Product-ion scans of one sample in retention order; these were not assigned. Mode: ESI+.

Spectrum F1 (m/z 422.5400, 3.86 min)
100.992:57 107.973:76 121.100:66 173.007:75 181.078:59 185.117:92 195.094:62 219.944:63 223.051:67 227.989:61 241.990:91 282.928:72 284.037:62 284.131:99 303.124:62 308.158:68 313.248:82 314.200:58 329.986:58 331.216:61 332.093:66 337.008:77 351.955:75 353.035:63 364.954:72 377.160:95 377.906:87 402.162:100

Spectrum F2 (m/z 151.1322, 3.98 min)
111.011:6 117.072:4 120.080:12 121.085:5 122.095:18 123.011:5 130.965:4 132.003:10 133.089:5 134.051:4 134.097:30 134.937:4 135.104:100 136.109:10 139.062:6 149.116:4 151.132:22

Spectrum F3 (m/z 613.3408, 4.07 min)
135.004:10 204.970:8 240.000:9 259.016:8 267.007:9 281.000:7 299.063:8 301.867:9 304.803:7 308.962:12 331.963:7 333.113:9 341.207:12 386.473:8 395.928:8 412.448:10 459.004:9 481.413:10 488.376:7 499.073:7 514.990:10 518.161:8 520.956:8 521.464:9 541.004:8 543.794:8 558.022:8 613.341:100

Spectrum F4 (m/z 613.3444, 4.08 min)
172.030:8 174.881:7 212.924:6 213.017:8 217.141:7 224.036:7 239.129:8 247.160:7 249.128:8 249.957:8 294.069:8 297.067:7 305.088:6 314.045:7 379.959:6 386.047:7 415.283:8 415.931:8 427.097:7 431.973:7 449.203:7 461.951:6 478.126:6 484.098:8 516.504:7 524.012:11 538.909:7 613.338:100

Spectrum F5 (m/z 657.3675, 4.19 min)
167.080:8 236.156:8 248.065:6 286.980:6 292.090:7 299.910:7 331.934:6 352.942:7 359.032:7 361.083:6 394.998:6 410.845:8 431.121:7 485.579:9 504.548:9 509.105:7 513.488:8 521.406:7 522.160:6 534.921:7 536.542:7 537.940:8 562.474:8 566.834:7 580.323:7 608.742:6 622.034:6 657.363:100

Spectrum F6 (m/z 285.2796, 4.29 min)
103.075:9 112.993:11 123.121:9 130.065:100 131.007:11 131.071:16 146.973:9 150.133:10 150.976:9 151.108:9 157.099:12 165.095:9 170.062:9 187.963:10 189.930:10 193.997:25 205.130:10 212.001:9 222.107:9 237.222:10 239.144:11 240.979:10 243.227:10 246.044:9 253.087:9 269.080:10 283.176:11 285.280:13

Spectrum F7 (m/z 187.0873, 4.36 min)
94.065:13 100.928:10 107.085:11 114.956:13 120.045:12 125.098:34 125.986:15 126.022:14 132.079:12 133.066:11 134.064:11 136.037:12 143.064:15 143.958:10 144.049:16 149.013:10 152.049:12 159.068:15 160.091:11 165.003:11 168.033:14 170.010:13 170.054:10 170.087:13 171.101:23 176.972:14 182.984:15 187.085:100

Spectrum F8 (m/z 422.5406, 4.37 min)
120.086:48 149.013:56 149.030:50 150.053:53 173.094:45 175.920:47 179.078:51 193.031:45 233.077:81 239.095:57 246.107:47 258.098:60 284.054:50 285.094:58 289.931:50 296.186:44 303.101:77 319.105:47 322.724:61 330.015:60 350.151:72 362.127:46 368.999:57 377.019:100 377.141:47 403.972:45 409.362:67 419.290:46

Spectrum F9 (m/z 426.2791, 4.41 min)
121.065:10 125.068:7 154.107:8 181.097:100 182.101:11 200.062:7 233.114:6 236.970:10 252.014:6 264.270:6 267.954:9 285.172:6 293.084:9 298.200:6 311.019:12 316.122:9 331.166:6 335.045:5 341.200:6 356.255:7 360.255:6 366.118:6 369.045:6 371.120:7 376.940:7 377.021:9 402.106:6 415.976:6

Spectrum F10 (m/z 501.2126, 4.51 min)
146.064:11 183.093:14 184.077:29 185.074:13 211.084:12 229.097:100 241.140:12 255.147:11 256.097:14 257.105:18 283.147:10 287.054:13 291.089:15 296.073:13 350.009:16 356.158:13 357.148:13 364.984:17 408.050:13 409.076:12 421.085:11 433.666:17 450.229:13 450.537:14 458.148:16 471.068:12 480.056:16 498.229:19

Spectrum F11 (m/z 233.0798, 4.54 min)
105.042:3 107.046:5 118.067:6 120.082:5 125.095:5 144.960:4 153.091:5 157.079:5 158.930:4 163.028:5 172.958:6 175.026:4 186.066:5 189.040:5 191.976:4 192.943:5 194.006:4 201.074:6 204.051:4 205.041:5 207.973:4 207.993:6 209.117:6 214.921:4 215.127:13 216.004:7 216.133:4 233.078:100

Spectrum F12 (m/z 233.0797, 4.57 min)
105.042:14 107.026:13 115.959:16 128.059:15 131.017:17 145.973:14 149.016:12 158.965:14 158.982:15 162.964:16 163.974:11 166.068:14 168.922:12 168.979:15 176.983:14 178.006:12 188.988:11 192.932:12 193.998:15 195.088:12 197.028:17 202.125:15 203.128:13 205.041:14 211.130:21 215.128:17 231.091:15 233.077:100

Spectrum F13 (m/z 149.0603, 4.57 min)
91.050:5 105.035:6 106.005:8 106.060:6 108.080:8 115.916:4 117.059:6 120.081:18 122.020:6 122.061:5 122.092:5 125.021:7 128.986:6 132.006:7 133.011:7 134.098:27 134.863:3 135.104:100 136.107:12 137.088:5 149.062:9

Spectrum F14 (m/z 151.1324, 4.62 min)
94.067:8 105.068:6 107.073:7 109.121:7 110.003:6 117.072:5 120.080:7 122.061:6 122.097:7 130.967:6 132.005:4 134.096:36 135.105:100 136.106:15 136.130:5 137.016:5 137.109:5 137.135:4 151.130:31

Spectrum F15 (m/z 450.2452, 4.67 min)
131.001:10 144.077:10 154.134:11 163.079:9 191.018:8 197.095:10 209.059:10 211.182:9 224.099:9 258.978:10 266.936:12 313.196:13 341.244:12 366.309:10 373.970:14 379.269:12 387.241:9 406.267:11 412.040:9 424.896:9 430.671:11 439.254:11 440.051:9 447.000:13 447.232:11 447.484:10 447.762:9 450.242:100

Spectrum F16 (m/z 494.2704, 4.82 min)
133.086:9 139.981:9 169.069:9 177.112:10 217.094:9 226.132:10 251.951:8 254.069:9 256.983:11 277.071:12 279.122:16 287.166:10 298.681:13 303.172:9 313.957:9 337.263:9 350.989:9 352.190:9 381.213:10 391.064:9 401.069:9 413.066:9 455.175:10 474.057:10 474.551:12 483.276:18 491.778:10 494.268:100

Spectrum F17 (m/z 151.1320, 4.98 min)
91.980:4 93.072:3 106.064:5 107.089:3 110.975:4 119.076:3 120.080:10 121.083:4 132.003:3 134.057:4 134.096:35 135.105:100 137.109:4 149.109:3 151.131:23

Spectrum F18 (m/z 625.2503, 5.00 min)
274.932:3 289.944:3 290.924:4 331.953:7 351.954:4 373.964:3 393.971:3 413.974:7 455.984:7 475.995:5 477.984:4 540.006:13 541.004:5 558.014:5 622.029:100 623.032:42

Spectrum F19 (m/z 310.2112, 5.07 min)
250.177:100 251.181:20 252.182:3 310.209:10

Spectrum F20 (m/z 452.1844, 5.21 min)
169.976:10 171.091:10 201.935:9 208.984:10 221.017:11 224.010:9 229.153:10 241.106:12 242.037:11 249.107:9 251.137:12 252.131:11 260.119:11 278.886:10 283.954:10 294.141:13 317.018:12 317.064:15 323.246:10 339.097:21 340.109:10 343.978:11 349.942:11 368.434:10 374.051:11 382.178:12 430.019:9 452.181:100

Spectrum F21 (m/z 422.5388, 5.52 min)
107.089:61 131.004:66 149.016:100 150.021:54 184.988:44 188.985:45 207.124:47 216.063:41 221.032:48 221.094:43 230.055:50 234.130:47 235.954:51 243.010:43 249.934:48 261.125:44 265.874:48 288.070:67 316.990:56 357.424:43 376.650:57 377.015:55 377.763:42 380.150:45 389.193:48 390.089:42 397.228:45 420.255:48

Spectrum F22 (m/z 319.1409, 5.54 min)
108.056:12 109.057:10 113.111:10 118.041:9 120.051:9 120.082:9 146.034:30 148.070:9 163.062:18 181.955:10 184.996:9 201.964:13 205.078:11 207.178:11 231.025:11 231.123:12 232.133:9 235.157:10 237.059:10 267.258:10 276.243:9 277.128:37 278.125:11 292.111:9 299.273:9 301.691:12 307.111:12 319.139:100

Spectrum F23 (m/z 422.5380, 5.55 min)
112.993:48 131.003:100 133.101:45 178.945:55 254.012:56 258.149:55 262.126:47 264.163:53 273.084:50 295.149:49 295.200:45 313.201:67 314.049:67 323.239:65 331.206:55 337.022:54 337.271:50 338.881:44 344.111:45 351.982:47 360.085:49 361.976:48 363.932:45 377.024:46 380.798:54 386.994:62 404.224:57 414.767:52

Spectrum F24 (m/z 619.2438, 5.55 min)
227.930:11 267.939:11 269.936:15 269.992:11 287.950:13 289.944:19 291.936:10 329.954:17 331.951:24 336.954:14 349.961:18 351.960:17 352.942:14 353.955:11 373.965:17 393.970:42 395.963:16 411.981:11 413.975:35 415.975:25 455.989:39 457.984:19 475.993:30 477.991:45 478.989:13 540.005:100 541.006:16 558.015:46

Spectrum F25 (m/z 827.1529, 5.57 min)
183.109:12 254.101:12 275.956:11 422.864:11 427.053:11 486.527:11 512.735:16 513.245:13 556.140:13 557.520:11 612.156:11 614.161:89 615.167:41 616.177:25 617.158:13 622.028:14 632.295:12 650.449:19 661.208:12 674.621:14 727.517:12 748.167:11 779.171:14 781.145:100 782.151:43 783.143:38 784.146:14 827.154:99

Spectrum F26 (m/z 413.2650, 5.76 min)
138.945:43 165.975:46 167.987:34 197.075:29 223.052:41 228.112:28 240.041:28 240.062:32 241.059:29 243.072:37 248.069:29 249.070:30 253.039:32 254.961:38 257.079:35 258.994:38 264.076:29 278.080:39 279.087:32 305.245:30 306.982:33 312.932:30 359.243:29 371.113:29 391.079:100 392.076:71 394.156:36 400.085:96

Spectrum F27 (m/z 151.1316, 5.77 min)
91.058:3 120.080:7 134.096:26 135.105:100 136.109:15 149.123:3 151.132:18

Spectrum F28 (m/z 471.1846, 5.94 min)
137.061:14 169.129:12 195.061:11 197.008:14 204.085:13 228.130:15 232.091:13 261.109:20 262.174:11 262.987:19 267.098:11 277.044:13 295.163:11 301.135:11 305.158:11 308.945:13 355.981:11 376.059:12 385.152:13 389.143:14 392.897:16 407.162:15 408.227:14 410.986:11 441.129:12 444.047:16 457.318:11 471.180:100

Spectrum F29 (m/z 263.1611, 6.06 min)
128.986:26 131.001:19 138.907:21 143.996:19 148.992:29 153.005:22 153.108:23 159.068:34 159.110:29 163.033:22 169.095:22 174.022:24 175.026:23 180.190:22 184.985:24 186.980:24 198.186:28 206.008:29 207.061:23 209.024:19 219.010:31 219.187:25 221.112:23 223.013:25 245.049:23 247.238:20 261.126:59 263.160:100

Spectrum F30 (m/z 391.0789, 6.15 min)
121.105:29 124.013:24 149.022:26 166.990:28 168.049:25 171.089:23 184.944:24 196.037:23 203.111:25 205.001:27 212.007:28 213.979:23 248.062:29 257.009:27 305.885:23 338.815:23 338.983:25 345.130:26 347.070:24 348.994:26 352.086:24 354.072:25 358.000:23 359.893:23 360.000:25 369.011:26 373.974:25 391.075:100

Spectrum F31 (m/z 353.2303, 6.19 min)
95.083:9 100.988:9 121.102:12 123.115:10 135.041:12 137.019:11 149.101:11 156.040:9 161.095:10 179.054:10 203.068:10 209.955:9 231.930:10 243.942:9 248.934:11 254.012:11 265.027:10 277.223:9 279.092:12 309.138:9 313.717:13 322.138:9 331.198:10 335.194:10 336.177:9 351.174:9 351.211:11 353.229:100

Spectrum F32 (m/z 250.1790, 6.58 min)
103.052:8 106.042:11 123.018:6 126.953:8 141.973:4 156.048:6 156.137:6 163.114:6 170.013:6 187.021:6 193.128:8 194.000:8 202.997:7 203.934:5 208.941:7 212.030:7 214.994:6 217.076:10 227.980:6 229.120:7 233.993:5 250.177:100

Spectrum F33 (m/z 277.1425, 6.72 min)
113.962:10 115.035:9 119.000:9 128.986:8 130.999:20 165.968:11 166.990:12 168.003:10 168.925:7 178.995:6 179.073:7 181.993:10 194.933:12 197.126:7 201.047:16 203.997:11 207.027:6 212.851:7 214.011:7 219.060:9 222.143:7 232.067:8 233.071:8 237.219:7 241.155:6 267.899:8 270.106:7 277.141:100

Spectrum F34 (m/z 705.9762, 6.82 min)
120.077:18 222.078:12 235.792:15 255.957:14 300.158:17 366.873:13 391.076:13 398.331:12 423.359:13 433.956:15 442.903:14 448.120:14 561.460:13 563.159:13 563.522:13 574.137:15 583.044:15 593.019:14 595.295:13 606.706:18 632.167:18 644.006:100 645.003:25 646.023:16 677.221:13 679.660:14 704.309:15 705.986:13

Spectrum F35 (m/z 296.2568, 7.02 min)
103.052:7 109.103:11 111.080:17 119.083:11 125.130:12 139.015:10 148.128:11 158.168:12 160.994:18 177.001:12 179.003:10 189.023:16 193.939:11 226.019:13 237.218:11 239.141:11 239.233:12 247.257:13 250.929:9 254.047:13 257.251:15 258.251:11 275.252:8 281.047:10 282.042:14 296.255:100

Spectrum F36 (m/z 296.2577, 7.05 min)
105.070:4 134.108:3 139.111:4 152.159:4 153.123:4 175.954:3 179.150:3 191.076:3 209.093:5 211.066:5 212.915:4 214.915:4 223.911:4 224.111:4 238.895:4 241.053:3 243.064:5 246.866:3 257.246:4 265.249:3 267.004:4 272.101:5 272.160:5 275.258:4 277.211:3 289.290:2 289.988:2 296.256:100

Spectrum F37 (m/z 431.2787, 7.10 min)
152.078:12 161.074:14 183.931:11 184.082:14 222.184:10 232.937:13 239.055:11 254.929:11 256.830:13 277.044:11 288.895:11 311.142:14 312.956:11 340.722:18 364.118:10 365.135:11 368.109:12 369.936:9 381.104:11 390.911:11 405.264:10 407.077:11 410.215:13 410.264:16 413.224:13 419.139:14 420.505:10 431.274:100

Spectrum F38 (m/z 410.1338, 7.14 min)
107.081:62 172.115:82 202.952:61 204.973:81 213.994:82 250.982:66 258.978:78 264.972:81 283.959:71 321.099:66 322.996:74 323.049:65 335.103:74 342.230:79 346.915:74 362.074:94 364.202:100 391.062:77 392.664:75 395.204:84 399.051:81 408.233:61 408.298:64

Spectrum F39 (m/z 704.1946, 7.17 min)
200.986:14 266.994:15 267.160:15 308.291:14 325.996:14 330.026:18 337.275:14 343.911:17 357.247:15 397.716:26 458.962:14 495.421:14 503.847:16 524.464:18 545.165:20 566.920:17 570.869:17 575.176:15 601.161:16 630.090:14 633.162:16 640.992:13 644.011:100 664.159:14 664.225:16 680.138:14 692.122:17 704.201:14

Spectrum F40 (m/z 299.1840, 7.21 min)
111.078:8 121.100:7 135.117:9 159.038:8 163.146:7 175.020:8 176.933:8 197.109:6 207.067:9 207.121:7 213.182:7 215.937:8 219.143:9 221.026:8 221.145:7 237.065:9 243.032:8 247.248:8 256.081:7 257.246:8 263.158:8 265.053:7 265.257:8 266.257:7 269.116:8 281.124:8 285.179:7 299.182:100

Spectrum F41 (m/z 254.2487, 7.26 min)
95.083:9 100.075:13 115.037:9 121.103:9 139.114:10 173.013:12 179.104:11 188.004:12 194.004:19 194.936:9 195.169:11 203.980:12 208.085:11 211.975:11 212.004:10 213.066:11 213.924:6 221.032:12 230.949:9 233.764:6 248.874:9 254.249:100

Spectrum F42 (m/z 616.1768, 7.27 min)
191.029:15 244.078:11 270.940:12 307.084:14 314.949:11 331.072:16 338.277:13 342.219:15 345.896:11 365.414:13 389.005:14 424.773:17 426.818:15 430.964:13 434.998:13 447.009:14 458.923:15 473.031:15 485.943:13 497.923:12 498.135:14 535.441:14 548.053:17 557.163:19 558.157:31 559.152:27 561.375:12 616.176:100

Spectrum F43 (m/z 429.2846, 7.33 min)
98.984:13 153.133:13 188.966:14 216.025:14 228.894:16 231.894:13 239.049:14 245.090:16 255.025:16 270.040:13 277.913:14 284.843:13 291.149:17 291.869:13 327.147:14 342.952:16 352.060:15 376.194:16 382.236:15 389.123:13 395.141:14 409.131:14 410.129:100 410.192:18 419.130:15 419.665:19 420.132:19 429.282:96

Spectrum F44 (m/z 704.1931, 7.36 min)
132.991:12 169.194:10 242.923:11 308.297:11 346.907:13 346.948:11 365.947:16 374.957:14 407.186:10 424.097:12 495.984:12 499.021:11 500.217:11 542.904:15 559.467:14 561.989:11 563.538:17 565.050:11 582.002:11 595.465:12 598.957:10 610.831:11 628.946:11 632.164:14 633.165:11 644.006:100 645.007:11 684.718:13

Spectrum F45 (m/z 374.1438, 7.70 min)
115.076:14 131.000:13 137.046:12 153.052:25 158.925:11 196.111:22 202.023:41 243.078:11 244.076:17 268.942:11 271.993:12 285.949:14 290.935:12 295.974:13 306.160:13 316.104:26 317.986:15 318.093:13 327.983:12 333.041:14 334.302:15 336.978:14 341.127:11 347.990:14 348.993:17 360.013:12 366.704:11 374.142:100

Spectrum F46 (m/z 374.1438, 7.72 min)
136.935:10 138.065:25 153.051:18 179.182:15 196.116:19 200.158:10 202.029:28 212.109:11 218.005:13 227.172:10 244.084:25 267.128:13 268.140:10 269.116:10 290.999:15 304.074:12 305.043:10 309.999:13 313.006:13 316.102:26 318.999:12 320.982:12 331.764:13 339.008:15 339.988:11 349.003:16 355.952:12 374.142:100

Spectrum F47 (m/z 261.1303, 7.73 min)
116.053:11 130.997:13 135.078:12 140.915:15 143.061:16 155.129:11 177.007:11 180.947:11 186.991:9 191.048:17 203.134:8 222.185:25 223.055:11 231.137:16 233.108:12 236.000:9 238.957:9 239.040:13 241.242:8 243.206:12 244.057:8 245.006:11 246.807:7 247.016:14 258.946:9 259.126:9 259.164:26 261.131:100

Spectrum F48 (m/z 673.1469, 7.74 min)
357.198:13 392.057:13 489.098:14 515.099:13 528.112:16 542.132:15 543.132:14 555.150:18 556.160:27 569.106:13 570.160:19 573.157:19 577.130:13 585.123:14 587.116:100 588.131:22 593.121:16 598.130:16 600.148:24 614.158:19 615.162:34 622.182:13 631.155:27 632.165:26 646.127:49 647.128:27 652.154:14 673.141:42

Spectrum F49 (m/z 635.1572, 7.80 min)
311.114:8 365.145:8 366.149:9 498.146:8 499.181:9 502.325:9 521.139:10 536.939:8 542.144:9 557.164:26 570.546:8 604.133:14 607.894:7 612.131:9 614.192:8 615.178:10 616.061:9 616.177:100 616.694:10 617.177:44 618.189:13 619.162:8 622.078:9 628.143:16 632.172:11 632.675:8 633.174:9 635.152:61

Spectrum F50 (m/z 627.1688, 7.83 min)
181.078:14 222.001:12 301.114:10 347.983:11 372.122:12 400.113:9 401.169:9 413.937:9 423.130:11 498.181:9 501.019:10 521.147:21 522.129:19 537.160:9 542.251:9 568.015:10 594.164:12 604.028:10 614.179:11 615.513:9 616.174:100 617.181:25 618.181:19 622.008:9 623.049:10 623.652:11 624.032:29 625.328:13

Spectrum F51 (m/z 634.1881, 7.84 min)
207.121:10 314.998:6 344.181:8 355.151:9 485.540:8 486.834:9 498.151:9 499.156:9 502.548:7 507.682:7 511.155:7 517.233:7 543.020:7 555.140:8 557.160:30 558.165:10 567.901:7 574.131:8 582.290:7 612.997:7 614.172:11 615.155:7 616.172:100 617.175:48 618.178:15 619.157:7 630.115:10 634.185:24

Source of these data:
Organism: Streptococcus mutans
Acquired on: maXis
Material: biofilm extract
Data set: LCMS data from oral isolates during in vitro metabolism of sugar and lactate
